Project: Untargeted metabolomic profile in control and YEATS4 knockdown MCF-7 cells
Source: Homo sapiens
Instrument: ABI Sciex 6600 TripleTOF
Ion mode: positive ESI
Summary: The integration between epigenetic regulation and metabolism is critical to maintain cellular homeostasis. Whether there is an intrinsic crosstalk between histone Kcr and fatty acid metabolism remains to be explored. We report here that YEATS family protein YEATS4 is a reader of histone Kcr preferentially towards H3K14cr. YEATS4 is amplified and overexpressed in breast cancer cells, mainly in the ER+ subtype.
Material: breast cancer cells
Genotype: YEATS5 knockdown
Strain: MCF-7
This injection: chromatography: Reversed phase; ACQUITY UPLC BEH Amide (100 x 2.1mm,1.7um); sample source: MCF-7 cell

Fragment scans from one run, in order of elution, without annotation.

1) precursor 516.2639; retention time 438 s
strong (>30%): 262.162 272.182 516.266 139.054 179.127 391.214 70.070 72.083 76.967 108.884 129.104 141.170 146.071 151.028 161.981 166.193 167.806 175.123

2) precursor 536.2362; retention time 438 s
strong (>30%): 281.061 536.231 415.052 503.128
medium (5-30%): 407.190 147.073 152.059 157.063 341.043 43.969 73.048 130.050 131.031 136.946 141.061 149.026 178.028 197.118

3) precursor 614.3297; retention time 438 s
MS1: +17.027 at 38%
strong (>30%): 614.335 411.239 355.091 356.079
medium (5-30%): 172.174 217.125 281.066 410.119 539.154 210.005 221.094 223.055 235.030 248.135 284.031 287.056 308.094 310.088

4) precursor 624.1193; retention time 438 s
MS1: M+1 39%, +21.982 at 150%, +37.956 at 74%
strong (>30%): 152.057 364.077
medium (5-30%): 295.122 384.042 575.320 614.303 44.073 70.071 84.047 93.089 97.035 102.980 115.042 225.007 228.144 245.129 246.902 283.927

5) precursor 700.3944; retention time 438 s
strong (>30%): 700.396 403.151 624.394
medium (5-30%): 81.991 152.062 160.945 174.059 201.946 220.126 221.097 224.781 236.779 237.270 254.140 262.251 279.304 279.720 293.967

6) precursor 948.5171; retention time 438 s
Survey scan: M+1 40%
strong (>30%): 948.519
weak (<5%): 383.359 664.138 700.422 945.574

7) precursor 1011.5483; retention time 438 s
strong (>30%): 948.523
weak (<5%): 188.215 204.092 820.589 914.035 948.796 949.043 206.777 277.983 284.929 305.001 313.739 324.344 343.224 344.011 344.204 427.162 431.722

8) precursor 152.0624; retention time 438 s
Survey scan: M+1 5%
strong (>30%): 135.039 110.038 107.081 63.006 134.064
medium (5-30%): 65.019 72.099 77.041 79.057 80.022 82.041 106.066 121.072 146.895 152.064 41.919 68.027 68.889

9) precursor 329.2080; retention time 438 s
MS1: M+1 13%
strong (>30%): 70.065 175.126 127.091 329.206 155.087
medium (5-30%): 255.155 114.104 116.073 215.123 158.100 60.055 312.174 112.089 152.083 98.984 115.089 272.184 130.101

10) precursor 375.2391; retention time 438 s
strong (>30%): 329.208 70.065 127.094 158.094 159.078 175.117 189.172 130.096 136.067 141.074 147.117 187.071 203.155 212.147 215.117 234.132 255.151 260.181

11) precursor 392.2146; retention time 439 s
strong (>30%): 170.064 149.025 375.235
medium (5-30%): 70.069 129.103 150.029 262.155 392.220 72.082 85.039 110.064 115.087 124.943 130.091 158.167 168.979 186.092 187.085

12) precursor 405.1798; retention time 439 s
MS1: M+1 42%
strong (>30%): 97.030 129.069 84.046 130.114 136.072 141.108 213.099 223.077 290.162 46.050 70.065 72.083 76.024 102.060 116.126 147.083 149.027 151.081

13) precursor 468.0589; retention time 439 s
strong (>30%): 136.067 152.064
medium (5-30%): 348.089 171.079 299.085 408.030 72.088 72.987 97.032 101.117 109.036 110.080 129.099 135.041 153.055 153.864 167.115 174.042

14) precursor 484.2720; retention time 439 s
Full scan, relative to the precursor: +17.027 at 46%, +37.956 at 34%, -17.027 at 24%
strong (>30%): 272.144 424.024 355.088 70.069 136.062 152.060 157.113 177.043 231.052 309.978 323.140 348.083 351.142 369.140 466.180 467.243
medium (5-30%): 44.036 139.047

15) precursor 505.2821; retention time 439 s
strong (>30%): 484.267 152.067 230.120 245.065 359.178 430.298 58.911 60.895 97.028 119.087 129.106 136.042 160.096 164.024 170.056 171.053 175.124 185.099

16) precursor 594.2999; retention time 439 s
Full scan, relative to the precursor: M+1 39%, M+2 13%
strong (>30%): 594.296
medium (5-30%): 391.216 479.276 203.107
weak (<5%): 84.051 86.099 104.078 174.804 175.126 183.161 184.952 199.082 224.132 235.105 274.179 276.189 288.069 288.696

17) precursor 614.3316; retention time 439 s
strong (>30%): 614.334 411.241 594.293 355.093 410.102 485.124 539.147
medium (5-30%): 231.052 232.085 356.081 409.109 517.281 600.596 46.914 67.060 112.058 116.989 130.026

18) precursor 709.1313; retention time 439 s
strong (>30%): 346.052 709.121
medium (5-30%): 207.111 386.077 614.334 673.313 44.053 62.962 63.981 70.043 186.081 218.806 235.015 246.857 296.139 338.196 355.088 362.076

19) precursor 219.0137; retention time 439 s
strong (>30%): 84.083 136.932 98.979 110.064 118.932 44.048 65.042 70.066 85.028 121.033 128.077 144.107 146.067 150.077 156.083 159.064 183.228
medium (5-30%): 153.858

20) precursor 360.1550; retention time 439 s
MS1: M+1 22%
strong (>30%): 70.066
medium (5-30%): 199.112 245.087 227.105 134.048
weak (<5%): 44.037 67.893 84.043 88.005 97.030 98.982 102.053 109.027 110.073 116.937 121.029 122.943 127.113

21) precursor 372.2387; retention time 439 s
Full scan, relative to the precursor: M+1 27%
strong (>30%): 244.138 70.066 123.061 147.083 84.086 124.065 129.108 163.040 209.142 226.161 232.954 245.125 314.967
medium (5-30%): 68.979 80.026 100.860 101.062 108.057

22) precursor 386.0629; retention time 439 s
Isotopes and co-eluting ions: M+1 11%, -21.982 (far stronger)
strong (>30%): 174.047 119.013 120.970
medium (5-30%): 235.011 46.068 134.032 136.064 152.062 272.001 306.084 327.096
weak (<5%): 60.062 80.027 84.050 110.069 112.055 129.108 137.069

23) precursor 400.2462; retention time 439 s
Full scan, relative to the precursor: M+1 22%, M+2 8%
strong (>30%): 400.250 329.206 251.104
medium (5-30%): 97.030 250.112 136.065 70.064 102.060 110.075 116.077 127.086 152.085 229.141 294.164 299.000 383.227 56.052 74.027

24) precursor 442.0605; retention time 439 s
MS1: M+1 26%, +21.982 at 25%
strong (>30%): 152.062
medium (5-30%): 97.030 59.050 136.065 250.107 251.102 400.258
weak (<5%): 87.895 101.865 102.058 108.989 110.017 122.078 123.925 165.166 175.123 182.083 225.083

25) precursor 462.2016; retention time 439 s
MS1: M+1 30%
strong (>30%): 341.030 402.017 212.108 311.145 147.073 152.064 205.093 240.108 287.993 444.198 134.050 213.098 234.933 258.121 429.124
medium (5-30%): 84.050 183.080 187.062

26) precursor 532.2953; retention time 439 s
strong (>30%): 143.019 184.083 341.035 239.153 369.160
medium (5-30%): 147.066 161.031 185.076 186.920 187.070 207.034 212.106 212.913 215.152 222.128 240.110 241.790 251.920

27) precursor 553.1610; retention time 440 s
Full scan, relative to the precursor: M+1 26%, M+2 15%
strong (>30%): 553.158 305.042 380.073 455.099
medium (5-30%): 211.027 277.047 355.093 453.149 536.137 72.080 112.053 235.030 258.069 361.122 386.058 532.291 170.049 197.957

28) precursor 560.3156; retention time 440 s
strong (>30%): 560.311
medium (5-30%): 129.104 276.161 214.129 285.176 152.062 200.136 245.136 347.209 391.197 416.227 418.259 542.318 543.287 553.178
weak (<5%): 133.067 136.070 143.085

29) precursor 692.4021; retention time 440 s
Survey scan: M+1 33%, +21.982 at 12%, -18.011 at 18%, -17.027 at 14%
strong (>30%): 560.291 257.162 527.709 659.521
medium (5-30%): 50.003 51.955 173.138 174.814 204.794 214.129 245.105 276.166 285.162 286.157 304.147 330.100 331.687 340.363

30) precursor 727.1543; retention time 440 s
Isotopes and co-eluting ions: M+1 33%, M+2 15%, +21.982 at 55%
strong (>30%): 364.074 152.062
medium (5-30%): 692.407 639.756
weak (<5%): 129.108 135.064 181.102 184.049 187.037 221.214 223.143 239.894 247.111 260.812 296.681 307.053 351.227 354.043

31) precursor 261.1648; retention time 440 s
strong (>30%): 98.986 84.083
medium (5-30%): 85.032 127.042 97.030 129.109 197.764 69.035 81.033 86.022 87.033 102.058 109.044 112.043 130.040 148.925 150.928 187.089

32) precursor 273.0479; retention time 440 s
strong (>30%): 70.066 84.047 98.989 141.068 74.036 114.131 116.077
medium (5-30%): 44.007 45.021 60.058 67.985 69.033 75.020 76.017 83.064 85.034 87.043 93.039

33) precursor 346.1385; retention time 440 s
strong (>30%): 70.068 98.989 134.037
medium (5-30%): 120.968 119.007 112.056 139.044 174.996 185.105 199.060 213.096 226.090 235.013 266.079
weak (<5%): 59.050 88.042 101.868 115.047

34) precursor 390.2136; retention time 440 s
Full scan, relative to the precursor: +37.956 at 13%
strong (>30%): 261.160 372.212 129.106 84.081 70.064 130.095 147.117 186.127 204.141
medium (5-30%): 65.036 92.920 98.986 101.061 110.087 111.080 114.101 115.051 119.013

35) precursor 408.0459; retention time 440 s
strong (>30%): 174.048 256.993 196.024 208.113 214.981 236.090 253.137 310.120 372.202 408.045
medium (5-30%): 58.027 61.017 70.060 72.080 86.090 110.079 120.967 122.082

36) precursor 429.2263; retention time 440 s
strong (>30%): 429.221 122.073 129.103 136.072 137.074 58.888 66.964 84.077 110.952 132.975 147.114 179.054 183.072 204.151 213.129 226.168 235.203 256.991

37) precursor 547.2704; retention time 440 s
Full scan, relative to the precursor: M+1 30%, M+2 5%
strong (>30%): 547.275
medium (5-30%): 184.080
weak (<5%): 175.128 342.186 373.148 517.244 529.267 530.270 79.114 112.058 115.091 127.104 136.067 137.058 157.108 157.992 158.100 175.933

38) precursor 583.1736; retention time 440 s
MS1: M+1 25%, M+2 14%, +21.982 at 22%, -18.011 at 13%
strong (>30%): 583.175 454.132 508.143 379.087 231.049
medium (5-30%): 547.268 307.066 355.094 280.054 211.031 265.040 362.066 235.028 436.111 437.115 177.040 201.038 227.071

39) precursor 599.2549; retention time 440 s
strong (>30%): 583.178 295.110 452.145 581.191
medium (5-30%): 214.082 259.102 261.062 307.069 323.095 340.138 454.117 491.115 508.143 553.182 583.331 156.022 164.091 165.868

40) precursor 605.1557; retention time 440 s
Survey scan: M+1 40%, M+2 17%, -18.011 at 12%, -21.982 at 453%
strong (>30%): 605.153 476.104
medium (5-30%): 543.104 323.100 332.046 530.124 587.145 588.103
weak (<5%): 176.078 220.103 220.925 229.032 241.962 248.966 252.067 266.086 284.038 289.137

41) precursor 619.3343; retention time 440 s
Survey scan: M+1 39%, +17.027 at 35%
strong (>30%): 619.337
medium (5-30%): 605.156 475.687 503.607 602.294
weak (<5%): 101.076 104.878 127.050 169.974 177.916 181.011 253.755 332.033 350.156 357.168 385.843 391.203 391.356

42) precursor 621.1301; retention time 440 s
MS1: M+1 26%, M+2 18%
strong (>30%): 621.129 466.002 619.344
medium (5-30%): 105.879 184.975 492.084 152.057 204.030 223.082 266.836 303.290 313.109 329.725 330.169 332.079 345.248 360.736 361.003

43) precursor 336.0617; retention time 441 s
strong (>30%): 124.045 97.035
medium (5-30%): 126.063 98.035 80.051 84.052 115.053 123.063 133.071 204.096 226.794 69.028 70.067 86.103 93.039 104.112 138.070 141.837

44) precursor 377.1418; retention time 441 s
strong (>30%): 122.073 97.033 124.044 181.064 80.054 102.056 136.066 148.092
medium (5-30%): 43.945 47.057 85.112 87.057 126.062 129.105 133.066 144.031 159.098 173.992

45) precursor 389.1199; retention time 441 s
strong (>30%): 152.059 122.073 93.046 110.075 112.055 115.092 129.063 170.066 268.054 371.223 377.210
medium (5-30%): 54.063 70.066 72.082 97.069 130.056 146.831 172.080

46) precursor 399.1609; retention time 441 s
strong (>30%): 250.103 136.064 97.031 102.056
medium (5-30%): 298.109
weak (<5%): 145.035 56.053 72.082 74.062 264.098 61.011 163.049 232.088 69.035 100.080 112.053 84.046 204.096

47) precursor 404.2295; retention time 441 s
strong (>30%): 129.108 250.103 136.064
medium (5-30%): 97.033 77.986 102.062 104.117 183.114 187.081 200.140 230.133 264.095 298.111 386.227 40.964 70.066 85.080 101.071

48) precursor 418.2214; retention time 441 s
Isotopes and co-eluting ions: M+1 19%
strong (>30%): 418.219
medium (5-30%): 175.121 158.095 401.192 42.011 129.109 162.087 187.080 188.057 215.132 244.099 269.135 287.152 344.168
weak (<5%): 52.971 116.020 130.052 133.108

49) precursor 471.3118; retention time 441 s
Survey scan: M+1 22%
strong (>30%): 72.084 471.311
medium (5-30%): 208.067 225.095 255.106 273.119 372.234 418.219 84.082 136.064 147.073 226.170 237.093 243.061 291.131 325.248 374.167
weak (<5%): 70.064

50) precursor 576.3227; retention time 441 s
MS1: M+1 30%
strong (>30%): 576.315
medium (5-30%): 373.224
weak (<5%): 72.082 152.066 479.277 558.198 46.918 130.053 141.083 158.020 165.815 170.062 204.098 208.063 223.091 225.095 241.135 258.035

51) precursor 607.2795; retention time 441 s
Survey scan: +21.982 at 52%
strong (>30%): 576.315 231.102 276.114 283.039 377.182 386.688 544.228 607.284
medium (5-30%): 200.023 209.100 247.295 253.092 258.109 259.099 264.075 303.119 307.736 314.097

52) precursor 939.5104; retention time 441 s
strong (>30%): 444.275 226.121 836.414 120.089 136.084 174.859 278.239 313.169 325.208 329.890 349.672 400.762 415.161 439.319 445.221 448.694 460.213 472.193

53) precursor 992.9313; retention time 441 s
strong (>30%): 516.266 86.098 298.143 538.228 790.092 883.896 901.164 199.116 199.930 272.173 276.841 290.151 319.769 325.177 470.238 502.233 517.228 534.745

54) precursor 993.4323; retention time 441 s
strong (>30%): 516.254 517.270 695.291 793.240 919.904 149.862 184.142 187.108 193.882 202.016 292.867 313.786 326.200 344.126 355.141 364.088 424.781 428.505

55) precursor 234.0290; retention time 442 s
strong (>30%): 123.059
medium (5-30%): 84.048 56.051 58.066 80.051 106.034 111.048
weak (<5%): 112.041 72.082 78.040 83.040 146.089 151.866 155.087 173.096 174.072 191.165 57.034

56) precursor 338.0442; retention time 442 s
strong (>30%): 123.061 183.095 204.042 84.052 108.046 126.071 176.046
medium (5-30%): 68.049 73.020 78.964 85.030 95.052 97.030 101.063 113.051 114.060 131.851 136.043

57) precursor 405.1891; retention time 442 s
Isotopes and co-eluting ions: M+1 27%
strong (>30%): 290.153 97.035 175.123 383.808 405.185
medium (5-30%): 73.085 84.086 91.990 94.871 123.055 129.112 130.061 136.067 138.005 147.080 158.105 166.888 182.087

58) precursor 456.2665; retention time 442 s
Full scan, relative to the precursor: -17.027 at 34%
strong (>30%): 456.266 159.080 244.186 63.993 70.069 88.041 110.078 112.062 112.863 123.058 140.856 153.069 166.072 180.076 181.789 184.087 213.092 218.931

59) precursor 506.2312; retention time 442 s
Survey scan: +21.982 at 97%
strong (>30%): 84.044 152.060 408.047 101.076 102.058 153.060 174.046 258.114 259.101 276.124 300.937 323.140 72.082 74.967 108.143 125.869 134.871 142.036

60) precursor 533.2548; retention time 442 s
strong (>30%): 152.059 170.056 364.071 418.219 73.967 84.046 97.037 107.051 123.055 126.055 129.106 143.019 144.024 161.202 169.827 172.981 184.076 211.253
